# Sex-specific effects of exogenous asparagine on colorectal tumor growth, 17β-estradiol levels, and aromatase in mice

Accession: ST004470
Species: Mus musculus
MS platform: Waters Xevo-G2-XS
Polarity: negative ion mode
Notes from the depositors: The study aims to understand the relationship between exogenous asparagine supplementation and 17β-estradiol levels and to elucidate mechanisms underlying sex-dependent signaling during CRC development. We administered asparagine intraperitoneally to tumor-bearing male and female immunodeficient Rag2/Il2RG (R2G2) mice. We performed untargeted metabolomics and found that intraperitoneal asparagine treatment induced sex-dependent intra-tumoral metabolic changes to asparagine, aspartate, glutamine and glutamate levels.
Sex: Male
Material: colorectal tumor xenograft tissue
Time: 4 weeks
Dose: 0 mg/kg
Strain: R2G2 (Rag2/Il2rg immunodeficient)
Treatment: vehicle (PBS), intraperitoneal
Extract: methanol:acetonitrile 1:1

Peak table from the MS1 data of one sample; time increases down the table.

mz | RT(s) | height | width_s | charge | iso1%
169.050 | 34 | 3.0e3 | 3 | - | -
437.287 | 34 | 2.9e3 | 2 | - | -
387.272 | 34 | 2.2e3 | 2 | - | -
637.029 | 34 | 2.2e3 | 2 | 1 | 45
1035.762 | 34 | 1.9e3 | 6 | 1 | 94
1034.749 | 34 | 1.7e3 | 5 | - | -
170.069 | 34 | 1.5e3 | 2 | - | -
1007.724 | 34 | 1.3e3 | 3 | - | -
89.023 | 34 | 1.2e3 | 3 | - | -
152.033 | 34 | 6.1e3 | 2 | - | -
154.062 | 34 | 5.3e3 | 2 | - | -
375.271 | 34 | 4.8e3 | 2 | - | -
327.161 | 34 | 4.3e3 | 3 | - | -
162.054 | 34 | 3.8e3 | 2 | - | -
196.023 | 34 | 3.4e3 | 2 | - | -
155.069 | 34 | 2.5e3 | 2 | - | -
373.255 | 34 | 2.1e3 | 1 | - | -
174.064 | 34 | 2.0e3 | 2 | - | -
1035.751 | 34 | 2.0e3 | 4 | 1 | 92
187.037 | 34 | 1.8e3 | 2 | - | -
148.051 | 34 | 1.5e3 | 4 | - | -
573.479 | 34 | 1.5e3 | 4 | - | -
107.023 | 34 | 1.2e3 | 1 | - | -
143.034 | 34 | 1.1e3 | 4 | - | -
744.552 | 34 | 1.0e3 | 4 | - | -
1061.773 | 34 | 1.0e3 | 4 | - | -
209.987 | 34 | 7.1e3 | 3 | - | -
653.292 | 34 | 6.3e3 | 3 | - | -
202.059 | 34 | 5.1e3 | 2 | - | -
1009.744 | 34 | 2.8e3 | 5 | - | -
1037.772 | 34 | 2.2e3 | 8 | 1 | 73
318.903 | 34 | 1.8e3 | 2 | - | -
163.037 | 34 | 1.3e3 | 4 | - | -
316.906 | 34 | 1.3e3 | 2 | - | -
1007.735 | 34 | 1.3e3 | 2 | - | -
655.561 | 34 | 1.2e3 | 2 | - | -
119.023 | 34 | 1.2e3 | 3 | - | -
726.496 | 34 | 1.1e3 | 5 | - | -
210.993 | 34 | 1.1e3 | 2 | - | -
983.733 | 34 | 1.0e3 | 4 | - | -
165.038 | 35 | 7.3e3 | 2 | - | -
181.050 | 35 | 3.6e3 | 4 | - | -
151.038 | 35 | 3.4e3 | 2 | - | -
1010.749 | 35 | 3.2e3 | 5 | 1 | 86
1008.735 | 35 | 1.6e3 | 3 | - | -
79.956 | 35 | 9.3e2 | 3 | - | -
653.300 | 35 | 5.2e3 | 4 | 1 | 40
571.466 | 35 | 2.7e3 | 3 | - | -
106.039 | 35 | 1.9e3 | 3 | - | -
502.390 | 35 | 1.8e3 | 2 | - | -
146.964 | 35 | 1.4e3 | 3 | - | -
317.210 | 35 | 1.2e3 | 2 | - | -
495.305 | 35 | 5.6e3 | 2 | 1 | 30
707.589 | 35 | 5.3e3 | 3 | - | -
144.043 | 35 | 4.4e3 | 7 | - | -
95.951 | 35 | 3.1e3 | 6 | - | -
204.039 | 35 | 3.0e3 | 5 | - | -
269.069 | 35 | 2.9e3 | 2 | - | -
681.573 | 35 | 2.8e3 | 3 | - | -
683.589 | 35 | 2.6e3 | 4 | 1 | 46
758.419 | 35 | 1.7e3 | 3 | 1 | 50
852.519 | 35 | 1.3e3 | 2 | 1 | 70
685.603 | 35 | 1.2e3 | 2 | - | -
712.491 | 35 | 1.1e3 | 3 | - | -
161.033 | 35 | 1.1e3 | 4 | - | -
1052.763 | 35 | 1.0e3 | 3 | 1 | 74
550.059 | 35 | 1.0e3 | 3 | - | -
394.038 | 35 | 1.0e3 | 4 | - | -
1057.751 | 35 | 9.4e2 | 2 | - | -
730.511 | 35 | 9.0e2 | 1 | - | -
711.616 | 36 | 7.0e3 | 4 | 1 | 52
916.719 | 36 | 5.1e3 | 3 | 1 | 60
512.296 | 36 | 4.7e3 | 2 | - | -
598.494 | 36 | 4.6e3 | 2 | - | -
1012.767 | 36 | 2.9e3 | 6 | 1 | 61
233.045 | 36 | 2.9e3 | 1 | - | -
940.720 | 36 | 2.9e3 | 1 | 1 | 87
984.734 | 36 | 2.6e3 | 4 | 1 | 73
500.376 | 36 | 2.6e3 | 2 | 1 | 33
968.749 | 36 | 2.5e3 | 4 | 1 | 64
200.044 | 36 | 2.4e3 | 3 | - | -
966.738 | 36 | 2.0e3 | 3 | - | -
445.183 | 36 | 1.8e3 | 2 | - | -
94.995 | 36 | 1.8e3 | 3 | - | -
108.019 | 36 | 1.7e3 | 5 | - | -
727.614 | 36 | 1.6e3 | 3 | - | -
992.764 | 36 | 1.5e3 | 3 | - | -
994.762 | 36 | 1.1e3 | 3 | - | -
891.706 | 36 | 1.1e3 | 3 | - | -
958.715 | 36 | 9.8e2 | 2 | - | -
629.542 | 36 | 9.8e2 | 2 | - | -
724.645 | 36 | 9.4e2 | 2 | - | -
737.633 | 36 | 9.0e2 | 2 | - | -
942.732 | 36 | 7.9e3 | 3 | 1 | 62
711.623 | 36 | 7.0e3 | 5 | 1 | 51
918.734 | 36 | 6.0e3 | 3 | 1 | 59
145.049 | 36 | 5.3e3 | 4 | - | -
615.492 | 36 | 4.9e3 | 2 | 1 | 39
214.027 | 36 | 4.4e3 | 4 | - | -
431.174 | 36 | 3.7e3 | 3 | - | -
552.496 | 36 | 3.6e3 | 3 | 1 | 39
296.031 | 36 | 3.2e3 | 4 | - | -
498.241 | 36 | 2.4e3 | 2 | - | -
970.763 | 36 | 1.9e3 | 3 | 1 | 68
134.023 | 36 | 1.5e3 | 3 | - | -
972.778 | 36 | 1.4e3 | 3 | 1 | 74
254.056 | 36 | 1.4e3 | 2 | - | -
914.702 | 36 | 1.3e3 | 2 | - | -
498.359 | 36 | 1.3e3 | 2 | - | -
1015.782 | 36 | 1.2e3 | 4 | - | -
135.043 | 36 | 6.9e3 | 3 | 1 | 16
986.754 | 36 | 3.4e3 | 4 | 1 | 62
448.171 | 36 | 2.5e3 | 2 | - | -
470.329 | 36 | 1.6e3 | 2 | - | -
892.716 | 36 | 1.5e3 | 3 | 1 | 66
896.537 | 36 | 1.4e3 | 2 | - | -
688.511 | 36 | 1.4e3 | 2 | - | -
1039.786 | 36 | 1.4e3 | 5 | - | -
153.980 | 36 | 1.2e3 | 2 | - | -
460.344 | 36 | 1.2e3 | 2 | - | -
219.028 | 36 | 1.1e3 | 2 | - | -
198.077 | 36 | 1.1e3 | 3 | - | -
799.629 | 36 | 1.0e3 | 1 | - | -
241.214 | 37 | 6.5e3 | 2 | 1 | 18
433.232 | 37 | 2.8e3 | 6 | - | -
155.141 | 37 | 2.0e3 | 2 | - | -
1027.743 | 37 | 1.0e3 | 3 | - | -
830.526 | 37 | 1.0e3 | 1 | - | -
391.355 | 37 | 7.5e3 | 2 | - | -
446.326 | 37 | 6.8e3 | 2 | 1 | 32
444.313 | 37 | 5.0e3 | 2 | 1 | 30
519.141 | 37 | 2.6e3 | 3 | - | -
1028.762 | 37 | 2.3e3 | 4 | 1 | 66
421.401 | 37 | 2.0e3 | 2 | - | -
381.371 | 37 | 2.0e3 | 1 | - | -
921.752 | 37 | 1.9e3 | 5 | 1 | 57
369.100 | 37 | 1.7e3 | 3 | - | -
1000.723 | 37 | 1.3e3 | 2 | 1 | 82
975.776 | 37 | 9.2e2 | 2 | - | -
353.339 | 37 | 6.5e3 | 2 | 1 | 22
361.306 | 37 | 4.2e3 | 2 | - | -
115.074 | 37 | 3.4e3 | 3 | - | -
1002.752 | 37 | 3.0e3 | 3 | 1 | 61
157.050 | 37 | 2.5e3 | 5 | - | -
872.540 | 37 | 2.4e3 | 2 | - | -
988.769 | 37 | 2.4e3 | 4 | 1 | 82
960.733 | 37 | 2.3e3 | 4 | - | -
1030.776 | 37 | 1.9e3 | 4 | 1 | 65
128.940 | 37 | 1.7e3 | 5 | - | -
1014.781 | 37 | 1.6e3 | 8 | - | -
184.061 | 37 | 1.1e3 | 4 | - | -
416.280 | 38 | 6.6e3 | 2 | 1 | 28
1004.762 | 38 | 5.8e3 | 2 | 1 | 55
418.296 | 38 | 5.5e3 | 2 | 1 | 36
249.149 | 38 | 4.4e3 | 3 | - | -
325.309 | 38 | 3.8e3 | 2 | - | -
432.219 | 38 | 2.6e3 | 2 | - | -
165.053 | 38 | 2.6e3 | 4 | - | -
412.249 | 38 | 2.5e3 | 2 | - | -
962.749 | 38 | 2.2e3 | 4 | 1 | 76
936.737 | 38 | 1.9e3 | 3 | - | -
990.781 | 38 | 1.9e3 | 3 | 1 | 81
977.734 | 38 | 1.8e3 | 2 | - | -
773.507 | 38 | 1.6e3 | 1 | - | -
733.512 | 38 | 1.3e3 | 2 | - | -
146.033 | 38 | 9.2e2 | 3 | - | -
747.494 | 38 | 6.8e3 | 2 | 1 | 46
312.982 | 38 | 6.8e3 | 2 | - | -
287.074 | 38 | 5.2e3 | 2 | - | -
978.749 | 38 | 4.8e3 | 2 | 1 | 69
1006.778 | 38 | 3.4e3 | 3 | 1 | 60
777.537 | 38 | 2.8e3 | 2 | 1 | 50
641.547 | 38 | 2.7e3 | 1 | - | -
639.527 | 38 | 2.6e3 | 2 | - | -
779.553 | 38 | 2.4e3 | 2 | - | -
964.763 | 38 | 2.2e3 | 4 | - | -
868.771 | 38 | 2.0e3 | 2 | - | -
671.588 | 38 | 1.8e3 | 1 | - | -
697.605 | 38 | 1.3e3 | 4 | - | -
557.428 | 38 | 7.3e3 | 2 | - | -
455.277 | 38 | 7.3e3 | 2 | 1 | 31
295.261 | 38 | 7.1e3 | 2 | 1 | 20
228.068 | 38 | 6.6e3 | 3 | - | -
180.032 | 38 | 6.5e3 | 4 | - | -
246.049 | 38 | 5.6e3 | 4 | - | -
611.500 | 38 | 5.1e3 | 3 | 1 | 43
950.849 | 38 | 5.1e3 | 3 | 1 | 55
815.530 | 38 | 4.9e3 | 1 | - | -
613.513 | 38 | 4.7e3 | 2 | - | -
952.864 | 38 | 4.5e3 | 3 | 1 | 54
575.355 | 38 | 4.4e3 | 2 | - | -
812.538 | 38 | 3.7e3 | 2 | 1 | 54
980.763 | 38 | 3.6e3 | 2 | - | -
159.064 | 38 | 2.7e3 | 10 | - | -
414.265 | 38 | 2.7e3 | 2 | - | -
231.208 | 38 | 2.5e3 | 3 | - | -
952.727 | 38 | 2.5e3 | 3 | - | -
1018.707 | 38 | 2.4e3 | 1 | - | -
838.723 | 38 | 2.4e3 | 2 | - | -
481.039 | 38 | 2.4e3 | 1 | - | -
